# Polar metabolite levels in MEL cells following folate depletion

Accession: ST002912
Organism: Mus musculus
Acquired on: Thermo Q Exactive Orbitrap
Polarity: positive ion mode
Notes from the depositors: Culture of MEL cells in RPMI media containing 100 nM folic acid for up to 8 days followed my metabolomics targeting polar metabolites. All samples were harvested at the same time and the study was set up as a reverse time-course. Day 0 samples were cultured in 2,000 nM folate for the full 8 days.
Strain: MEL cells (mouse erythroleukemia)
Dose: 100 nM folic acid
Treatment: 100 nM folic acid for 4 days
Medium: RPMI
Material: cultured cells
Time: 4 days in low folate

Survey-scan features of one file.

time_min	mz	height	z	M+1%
6.43	158.068	5.3e5	-	-
6.43	155.069	5.2e5	-	-
6.43	207.061	2.8e5	-	-
6.43	154.056	1.7e5	-	-
6.43	162.998	8.4e4	-	-
6.43	156.987	6.4e4	-	-
6.43	151.057	6.1e4	-	-
6.43	191.111	5.3e4	-	-
6.46	104.053	1.8e5	-	-
6.46	234.982	1.1e5	-	-
6.46	172.097	7.5e4	-	-
6.46	744.588	5.6e4	-	-
6.48	151.062	6.0e5	-	-
6.48	109.063	2.0e5	-	-
6.48	377.162	1.7e5	-	-
6.48	193.054	8.3e4	-	-
6.48	150.052	7.0e4	-	-
6.48	353.192	6.7e4	-	-
6.48	102.055	6.5e4	-	-
6.48	155.118	5.6e4	-	-
6.48	426.187	5.4e4	1	17
6.48	86.060	5.3e4	-	-
6.48	172.067	5.2e4	-	-
6.48	135.028	5.0e4	-	-
6.48	390.204	4.9e4	-	-
6.50	156.066	7.5e4	-	-
6.50	243.206	5.0e4	-	-
6.50	370.222	4.9e4	-	-
6.51	467.168	6.9e4	-	-
6.53	371.147	1.6e5	1	19
6.53	157.072	9.4e4	-	-
6.53	168.158	6.7e4	-	-
6.53	365.172	1.2e5	-	-
6.55	371.128	6.2e5	1	12
6.55	260.053	5.1e5	1	8
6.55	126.055	2.6e5	-	-
6.55	370.132	1.6e5	-	-
6.55	325.160	1.5e5	1	21
6.55	348.052	9.1e4	-	-
6.55	465.169	5.9e4	-	-
6.55	131.162	5.9e4	-	-
6.55	428.084	5.8e4	-	-
6.55	120.065	5.6e4	-	-
6.55	416.373	5.5e4	-	-
6.55	343.097	5.1e4	-	-
6.58	138.055	5.3e5	-	-
6.58	144.065	4.7e5	-	-
6.58	293.151	3.3e5	1	12
6.58	248.093	1.8e5	-	-
6.58	168.065	1.6e5	-	-
6.58	230.083	1.2e5	-	-
6.58	326.070	1.1e5	-	-
6.58	292.155	8.8e4	-	-
6.58	257.152	6.6e4	-	-
6.58	266.159	6.5e4	-	-
6.58	169.170	5.7e4	-	-
6.58	706.536	5.1e4	-	-
6.58	127.087	5.1e4	-	-
6.60	245.160	8.1e4	-	-
6.62	310.197	1.3e5	-	-
6.62	203.183	6.1e4	-	-
6.65	139.018	7.1e4	-	-
6.65	155.107	6.2e4	-	-
6.67	185.184	1.9e5	-	-
6.67	180.102	5.0e4	-	-
6.67	155.118	5.0e4	-	-
6.70	118.123	1.3e5	-	-
6.70	262.068	9.5e4	-	-
6.70	125.107	7.3e4	-	-
6.72	328.086	8.2e4	-	-
6.72	157.097	5.3e4	-	-
6.72	238.180	5.1e4	-	-
6.72	136.022	4.9e4	-	-
6.77	166.107	1.6e5	-	-
6.77	252.118	5.0e4	-	-
6.79	90.091	1.7e5	-	-
6.79	164.067	6.1e4	-	-
6.79	155.107	5.2e4	-	-
6.79	246.170	5.0e4	-	-
6.79	172.152	4.9e4	-	-
6.82	178.123	2.3e5	-	-
6.82	153.051	6.3e4	-	-
6.82	257.152	6.0e4	-	-
6.82	151.012	5.6e4	-	-
6.87	240.156	9.7e4	-	-
6.89	156.150	3.0e5	-	-
6.89	128.953	1.3e5	-	-
6.89	159.168	8.1e4	-	-
6.89	153.054	7.5e4	-	-
6.89	144.927	4.8e4	-	-
6.90	286.661	9.7e4	-	-
6.92	190.012	2.6e5	-	-
6.92	197.114	2.0e5	-	-
6.92	203.139	1.7e5	-	-
6.94	129.102	7.1e4	-	-
6.96	168.077	1.7e5	-	-
6.96	429.245	1.2e5	-	-
6.96	126.022	1.0e5	-	-
6.96	145.170	6.6e4	-	-
6.96	182.032	5.1e4	-	-
6.96	222.055	5.0e4	-	-
6.99	177.088	1.5e5	-	-
6.99	186.196	1.5e5	-	-
6.99	117.139	9.5e4	-	-
6.99	125.025	9.1e4	-	-
6.99	204.995	8.5e4	-	-
6.99	206.077	8.1e4	-	-
6.99	166.054	7.7e4	-	-
6.99	198.087	5.2e4	-	-
6.99	392.148	5.2e4	-	-
7.01	159.157	6.7e4	-	-
7.05	140.002	6.5e5	-	-
7.05	89.107	3.4e5	-	-
7.05	264.155	2.0e5	-	-
7.05	98.975	1.1e5	-	-
7.05	280.150	1.0e5	-	-
7.05	158.012	9.7e4	-	-
7.05	245.149	7.7e4	-	-
7.05	199.001	5.8e4	-	-
7.09	142.035	4.0e5	-	-
7.09	214.032	2.3e5	-	-
7.09	147.168	1.8e5	-	-
7.09	129.139	1.3e5	-	-
7.09	149.013	1.1e5	-	-
7.09	257.074	1.1e5	-	-
7.09	230.006	8.5e4	-	-
7.09	257.153	6.8e4	-	-
7.09	246.074	6.7e4	-	-
7.09	274.106	6.2e4	-	-
7.09	144.032	5.2e4	-	-
7.09	163.968	5.1e4	-	-
7.11	273.048	6.4e4	-	-
7.13	248.113	3.6e5	-	-
7.13	253.067	7.4e4	-	-
7.13	164.092	6.1e4	-	-
7.13	367.197	6.1e4	-	-
7.13	186.160	6.0e4	-	-
7.13	315.172	5.6e4	-	-
7.15	327.166	1.3e5	-	-
7.15	371.192	9.4e4	-	-
7.15	281.076	5.4e4	-	-
7.15	312.120	5.4e4	-	-
7.17	374.105	4.7e5	1	17
7.17	261.144	4.3e5	-	-
7.17	250.139	4.2e5	-	-
7.17	234.145	3.0e5	-	-
7.17	188.055	2.1e5	-	-
7.17	172.060	1.9e5	-	-
7.17	357.176	1.4e5	-	-
7.17	346.054	1.2e5	-	-
7.17	84.044	1.0e5	-	-
7.17	390.079	8.4e4	-	-
7.17	341.182	7.1e4	-	-
7.17	170.081	7.0e4	-	-
7.17	396.087	6.4e4	-	-
7.17	201.087	6.2e4	-	-
7.17	304.175	5.4e4	-	-
7.17	146.081	5.3e4	-	-
7.17	141.066	5.0e4	-	-
7.19	334.113	4.9e5	1	16
7.19	397.181	4.4e5	1	17
7.19	316.102	3.1e5	1	11
7.19	284.074	1.4e5	-	-
7.19	314.123	4.9e4	-	-
7.21	307.150	4.3e5	1	13
7.21	165.066	4.2e5	-	-
7.21	311.087	2.1e5	-	-
7.21	170.092	1.4e5	-	-
7.21	226.071	1.4e5	-	-
7.21	176.038	1.4e5	-	-
7.21	191.103	1.3e5	-	-
7.21	157.061	1.2e5	-	-
7.21	377.155	8.2e4	-	-
7.21	246.133	6.8e4	-	-
7.21	388.254	6.4e4	-	-
7.21	146.027	6.0e4	-	-
7.21	174.076	5.9e4	-	-
7.23	282.083	6.0e5	1	12
7.23	467.187	7.3e4	-	-
7.24	146.980	4.3e5	-	-
7.24	123.097	2.5e5	-	-
7.24	148.097	1.9e5	-	-
7.24	253.103	9.0e4	-	-
7.24	288.203	8.8e4	-	-
7.24	171.186	7.4e4	-	-
7.24	154.134	7.0e4	-	-
7.24	252.144	6.8e4	-	-
7.24	301.285	6.2e4	-	-
7.24	267.120	6.1e4	-	-
7.24	169.170	5.8e4	-	-
7.24	158.081	5.7e4	-	-
7.24	288.112	5.5e4	-	-
7.24	309.129	4.9e4	-	-
7.28	112.051	7.3e4	-	-
7.28	102.128	6.5e4	-	-
7.28	762.588	6.1e4	-	-
7.28	358.106	6.0e4	-	-
7.28	415.211	5.6e4	-	-
7.28	279.093	4.9e4	-	-
7.32	209.077	1.9e5	-	-
